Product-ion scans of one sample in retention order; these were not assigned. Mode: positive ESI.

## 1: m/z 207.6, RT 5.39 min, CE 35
151.2 <999> 133.0 <531> 145.0 <287> 166.8 <284> 89.1 <273> 152.1 <68> 186.8 <66> 146.1 <39> 187.7 <39> 134.1 <37> 185.6 <36> 196.0 <30> 195.0 <27> 189.2 <26> 191.1 <23> 101.0 <20>

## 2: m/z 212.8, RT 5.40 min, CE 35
166.8 <999> 171.9 <131> 191.1 <64> 192.1 <36> 171.2 <31> 195.0 <30> 200.3 <28> 199.5 <21>

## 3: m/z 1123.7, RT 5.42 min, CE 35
1065.6 <999> 1066.7 <679> 1105.6 <265> 1067.7 <215> 1106.6 <157> 994.6 <65> 995.6 <52> 1107.6 <49> 1095.6 <47> 1038.6 <31> 1037.5 <30> 863.4 <26> 1096.7 <24> 1061.6 <23>

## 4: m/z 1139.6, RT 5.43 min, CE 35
1081.6 <999> 1082.6 <613> 1121.6 <388> 1122.6 <270> 1083.6 <267> 1123.7 <99> 1111.5 <25> 914.5 <24> 1053.6 <24> 1010.4 <24> 1011.4 <23> 1112.6 <20>

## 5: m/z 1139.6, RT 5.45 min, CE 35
1081.6 <999> 1082.6 <601> 1121.6 <365> 1083.6 <235> 1122.7 <230> 1123.6 <113> 1010.5 <47> 1053.7 <29> 1111.6 <27>

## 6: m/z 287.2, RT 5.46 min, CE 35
218.9 <999> 185.2 <507> 196.0 <241> 186.3 <222> 151.0 <212> 220.8 <156> 268.5 <156> 240.0 <146> 246.1 <140> 263.2 <137> 122.9 <114> 275.0 <87> 203.1 <85> 236.8 <83> 262.4 <78> 224.2 <57> 251.3 <52> 135.1 <47> 204.9 <45> 197.0 <44> 265.0 <43> 225.0 <38> 102.2 <35> 248.1 <34> 114.0 <32> 214.8 <26> 212.3 <24> 213.2 <23>

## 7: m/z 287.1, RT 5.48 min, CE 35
219.0 <999> 240.9 <245> 269.2 <145> 150.9 <135> 202.9 <132> 186.1 <128> 185.1 <125> 245.2 <114> 246.0 <71> 212.9 <64> 246.8 <61> 221.2 <58> 223.8 <42> 241.5 <35> 199.0 <22>

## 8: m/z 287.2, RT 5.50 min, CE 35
218.9 <999> 221.0 <150> 203.1 <129> 150.9 <89> 186.3 <82> 213.1 <63> 258.2 <62> 270.3 <48> 240.9 <44> 199.0 <38> 197.2 <34> 269.3 <28> 240.1 <24>

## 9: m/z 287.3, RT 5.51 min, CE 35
218.9 <999> 269.3 <242> 220.9 <191> 241.1 <113> 150.8 <108> 202.9 <66> 186.3 <62> 213.1 <57> 185.2 <52> 198.1 <31> 259.4 <26> 131.3 <23>

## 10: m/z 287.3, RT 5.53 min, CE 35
218.9 <999> 240.9 <419> 213.0 <334> 221.1 <251> 202.9 <140> 122.8 <69> 270.1 <62> 197.2 <62> 151.0 <60> 186.1 <57> 244.3 <43> 224.1 <40> 168.2 <39> 185.3 <39> 269.4 <38> 268.3 <32> 131.3 <26> 159.3 <22>

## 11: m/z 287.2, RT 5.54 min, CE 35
219.0 <999> 212.9 <525> 240.9 <268> 221.0 <84> 202.8 <83> 239.9 <72> 123.0 <62> 159.0 <51> 225.0 <48> 214.9 <45> 151.0 <43> 112.8 <38> 185.1 <35> 268.1 <35>

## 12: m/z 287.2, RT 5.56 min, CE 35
212.9 <999> 219.0 <865> 240.8 <490> 220.8 <143> 150.9 <113> 214.9 <87> 241.9 <74> 129.0 <52> 252.0 <31> 202.8 <23> 184.9 <20>

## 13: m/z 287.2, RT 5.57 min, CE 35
213.0 <999> 218.9 <489> 241.0 <382> 240.4 <167> 203.0 <130> 214.8 <109> 249.0 <87> 201.0 <42> 122.9 <41> 107.2 <38> 250.6 <28> 220.2 <20>

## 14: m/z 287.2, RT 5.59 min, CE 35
212.9 <999> 240.9 <405> 219.0 <196> 268.8 <155> 214.9 <84> 159.1 <75> 247.3 <70> 201.0 <53> 114.8 <48> 202.9 <31> 113.1 <29> 96.7 <26> 185.5 <24> 220.9 <21>

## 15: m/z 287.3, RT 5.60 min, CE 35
213.0 <999> 241.0 <305> 214.9 <215> 219.0 <155> 221.0 <122> 229.2 <90> 202.9 <68> 160.2 <42> 269.2 <37> 185.3 <36> 113.0 <33> 239.1 <25> 187.0 <21>

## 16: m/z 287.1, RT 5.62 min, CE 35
213.0 <999> 219.1 <307> 240.9 <224> 113.0 <198> 115.0 <124> 207.8 <123> 211.2 <111> 159.1 <104> 151.1 <87> 245.8 <67> 190.0 <57> 200.8 <53> 229.1 <51> 239.0 <44> 207.0 <35> 107.2 <34> 117.2 <33> 202.9 <30> 118.9 <27> 220.0 <20>

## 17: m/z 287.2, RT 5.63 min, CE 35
212.9 <999> 112.9 <178> 159.2 <124> 219.1 <76> 189.0 <74> 207.0 <71> 268.7 <68> 241.0 <61> 215.0 <53> 114.9 <52> 157.3 <51> 229.2 <36> 107.0 <34> 123.0 <28> 206.2 <22>

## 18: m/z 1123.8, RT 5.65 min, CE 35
1065.6 <999> 1066.7 <621> 1105.6 <250> 1067.7 <210> 1106.7 <129> 994.6 <79> 1037.9 <59> 995.6 <52> 1107.7 <50> 1095.7 <38> 1038.8 <37> 1039.9 <32> 863.5 <30> 1080.0 <25> 1081.0 <22>

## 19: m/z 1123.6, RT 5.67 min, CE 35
1065.6 <999> 1066.6 <603> 1105.6 <213> 1067.7 <161> 1106.6 <152> 994.5 <71> 1037.5 <53> 995.6 <50> 1038.4 <45> 1107.7 <39> 1095.5 <38> 1079.9 <32> 1081.0 <32> 1079.0 <25> 1039.3 <24> 898.4 <21>

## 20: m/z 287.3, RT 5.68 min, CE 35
249.9 <999> 212.7 <920> 248.0 <603> 219.1 <490> 112.7 <444> 213.3 <323> 268.9 <279> 190.4 <144> 227.1 <141> 159.0 <118> 211.0 <113> 106.7 <106> 115.0 <102> 199.0 <87> 229.0 <85> 205.3 <77> 85.2 <56> 215.0 <55> 251.0 <49> 200.9 <47> 142.4 <45> 116.9 <39> 192.1 <36> 230.7 <35> 210.1 <31> 251.8 <30> 217.9 <28> 99.0 <23>

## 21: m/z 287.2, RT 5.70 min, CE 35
248.1 <999> 249.9 <868> 213.0 <595> 219.0 <455> 212.2 <311> 211.1 <270> 251.2 <184> 112.8 <139> 249.0 <138> 241.0 <130> 268.8 <110> 117.1 <69> 227.0 <66> 214.9 <52> 203.0 <50> 201.2 <43> 114.9 <43> 269.9 <40> 207.1 <28> 177.2 <23> 227.9 <23> 209.0 <22>

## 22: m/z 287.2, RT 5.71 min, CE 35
247.9 <999> 249.9 <920> 211.0 <434> 209.1 <384> 212.9 <301> 251.1 <276> 210.0 <224> 269.1 <174> 219.1 <165> 249.0 <99> 117.0 <64> 214.1 <63> 228.1 <62> 202.8 <59> 114.9 <40> 155.8 <39> 185.1 <36> 159.3 <34> 183.3 <31> 129.4 <27> 229.2 <24>

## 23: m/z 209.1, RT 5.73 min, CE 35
192.0 <999> 124.9 <689> 191.0 <496> 122.8 <408> 192.9 <203> 123.8 <71> 94.9 <25>

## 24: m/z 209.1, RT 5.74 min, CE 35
191.9 <999> 190.9 <577> 124.9 <215> 192.9 <183> 122.9 <113> 123.9 <26> 94.9 <22>

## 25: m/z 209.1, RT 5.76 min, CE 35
192.0 <999> 190.9 <484> 193.0 <159> 125.0 <81> 123.0 <55>

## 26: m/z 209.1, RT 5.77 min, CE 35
191.9 <999> 191.0 <515> 193.0 <116> 124.9 <68> 122.9 <41> 94.9 <26> 152.1 <21>

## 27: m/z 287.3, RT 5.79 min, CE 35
269.0 <999> 248.0 <752> 249.9 <367> 211.0 <334> 155.1 <278> 209.0 <245> 212.9 <198> 225.2 <188> 270.1 <138> 249.2 <111> 242.2 <100> 212.1 <94> 251.0 <86> 226.3 <83> 227.0 <82> 210.0 <78> 198.2 <68> 244.1 <50> 182.1 <49> 215.0 <47> 116.9 <37> 206.9 <35> 159.0 <35> 217.0 <34> 271.2 <31> 115.0 <29> 202.1 <25> 187.3 <25>

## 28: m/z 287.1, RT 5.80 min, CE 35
269.0 <999> 247.9 <538> 249.9 <492> 211.0 <303> 270.0 <199> 209.0 <118> 225.1 <108> 155.0 <101> 242.2 <93> 226.1 <73> 213.1 <69> 210.0 <47> 244.3 <45> 243.2 <41> 212.1 <38> 198.2 <37> 251.0 <36> 206.9 <31> 156.0 <31> 230.3 <30> 248.8 <28> 185.4 <28> 245.2 <26> 161.1 <24> 115.0 <23> 158.9 <22> 227.0 <22>

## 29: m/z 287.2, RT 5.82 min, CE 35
269.1 <999> 249.9 <567> 248.0 <400> 212.9 <205> 250.8 <139> 211.0 <101> 270.0 <97> 242.0 <67> 198.2 <64> 210.1 <61> 225.1 <61> 253.2 <59> 209.0 <58> 206.9 <49> 155.1 <47> 159.0 <42> 226.3 <31> 158.4 <31> 169.1 <28> 251.8 <27> 112.8 <24> 227.3 <24> 189.0 <21> 271.0 <20>

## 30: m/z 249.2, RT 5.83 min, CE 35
173.0 <999> 115.0 <327> 117.1 <119> 174.1 <79> 175.0 <77> 101.1 <61> 231.1 <55> 212.9 <30> 230.2 <27> 133.1 <24> 116.0 <22>

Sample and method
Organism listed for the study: Lotus japonicus
Instrument: LTQ-FT (Thermo Fisher Scientific)
Run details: organism: Lotus japonicus; ecotype: B-129; tissue: stem
Dataset: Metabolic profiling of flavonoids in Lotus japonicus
